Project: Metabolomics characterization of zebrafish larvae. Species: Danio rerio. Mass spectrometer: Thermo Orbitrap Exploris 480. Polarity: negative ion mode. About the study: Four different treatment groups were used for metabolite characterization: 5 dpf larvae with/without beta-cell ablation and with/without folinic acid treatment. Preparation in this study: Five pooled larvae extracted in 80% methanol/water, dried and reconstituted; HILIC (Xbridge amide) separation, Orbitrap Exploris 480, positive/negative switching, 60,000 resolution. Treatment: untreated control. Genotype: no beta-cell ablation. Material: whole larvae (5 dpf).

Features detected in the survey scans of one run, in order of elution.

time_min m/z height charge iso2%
7.42 618.712 4.9e5 - -
7.42 669.206 4.5e5 - -
7.42 596.067 4.2e5 - -
7.42 554.619 4.0e5 - -
7.42 397.102 3.8e5 - -
7.42 257.142 3.3e5 - -
7.42 386.114 3.1e5 - -
7.43 196.933 6.2e5 - -
7.43 160.062 5.8e5 - -
7.43 485.114 5.8e5 - -
7.43 216.928 4.7e5 - -
7.43 241.012 4.0e5 - -
7.43 413.016 3.5e5 - -
7.43 351.091 3.1e5 - -
7.43 294.041 3.1e5 - -
7.43 367.086 2.8e5 - -
7.43 383.148 2.6e5 - -
7.43 232.902 2.3e5 - -
7.43 258.038 2.3e5 - -
7.43 275.089 1.8e5 - -
7.43 368.584 1.6e5 - -
7.44 266.055 6.2e5 - -
7.44 137.041 5.4e5 - -
7.44 246.073 5.2e5 - -
7.44 770.117 4.5e5 - -
7.44 186.965 4.3e5 - -
7.44 119.035 4.2e5 - -
7.44 314.893 3.9e5 - -
7.44 390.900 3.6e5 - -
7.44 377.069 3.5e5 - -
7.44 742.068 3.3e5 - -
7.44 432.042 3.3e5 - -
7.44 287.129 3.0e5 - -
7.44 209.030 2.8e5 - -
7.44 247.093 2.7e5 - -
7.44 348.105 2.7e5 - -
7.44 364.032 2.3e5 - -
7.44 247.057 2.2e5 - -
7.44 294.928 2.1e5 - -
7.44 333.063 2.0e5 - -
7.44 559.085 1.9e5 - -
7.44 480.091 1.5e5 - -
7.44 604.069 1.5e5 - -
7.45 560.089 6.5e5 - -
7.45 540.054 5.4e5 - -
7.45 689.149 5.3e5 - -
7.45 414.034 5.1e5 - -
7.45 603.964 4.8e5 - -
7.45 787.125 4.6e5 - -
7.45 289.010 3.3e5 - -
7.45 260.089 3.1e5 - -
7.45 302.452 2.9e5 - -
7.45 415.046 2.6e5 - -
7.45 505.012 2.3e5 - -
7.45 492.007 2.0e5 - -
7.45 321.087 1.9e5 - -
7.45 688.145 1.8e5 - -
7.45 278.489 1.7e5 - -
7.45 275.017 1.5e5 - -
7.45 554.120 1.4e5 - -
7.45 514.081 1.3e5 - -
7.45 319.044 1.2e5 - -
7.46 723.911 5.3e5 - -
7.46 217.083 4.9e5 - -
7.46 442.017 4.9e5 - -
7.46 184.002 4.1e5 - -
7.46 318.143 3.3e5 - -
7.46 413.043 3.2e5 - -
7.46 276.937 3.0e5 - -
7.46 254.959 2.7e5 - -
7.46 294.485 2.7e5 - -
7.46 243.099 2.3e5 - -
7.46 254.123 2.3e5 - -
7.46 300.455 2.3e5 - -
7.46 314.881 2.0e5 - -
7.46 327.940 1.8e5 - -
7.46 178.973 1.6e5 - -
7.46 280.450 1.6e5 - -
7.46 205.989 1.6e5 - -
7.46 219.062 1.3e5 - -
7.46 290.099 9.2e4 - -
7.48 301.475 3.4e5 - -
7.48 320.452 2.5e5 - -
7.48 358.066 2.5e5 - -
7.49 108.012 5.3e5 - -
7.49 227.104 5.1e5 - -
7.49 92.047 5.1e5 - -
7.49 196.895 5.0e5 - -
7.49 292.488 4.8e5 - -
7.49 198.983 4.8e5 - -
7.49 319.973 4.2e5 - -
7.49 219.023 3.9e5 - -
7.49 264.474 3.8e5 - -
7.49 520.004 3.8e5 - -
7.49 238.981 3.5e5 - -
7.49 264.039 3.4e5 - -
7.49 270.985 3.0e5 - -
7.49 338.989 2.8e5 - -
7.49 178.960 2.3e5 - -
7.49 240.107 2.1e5 - -
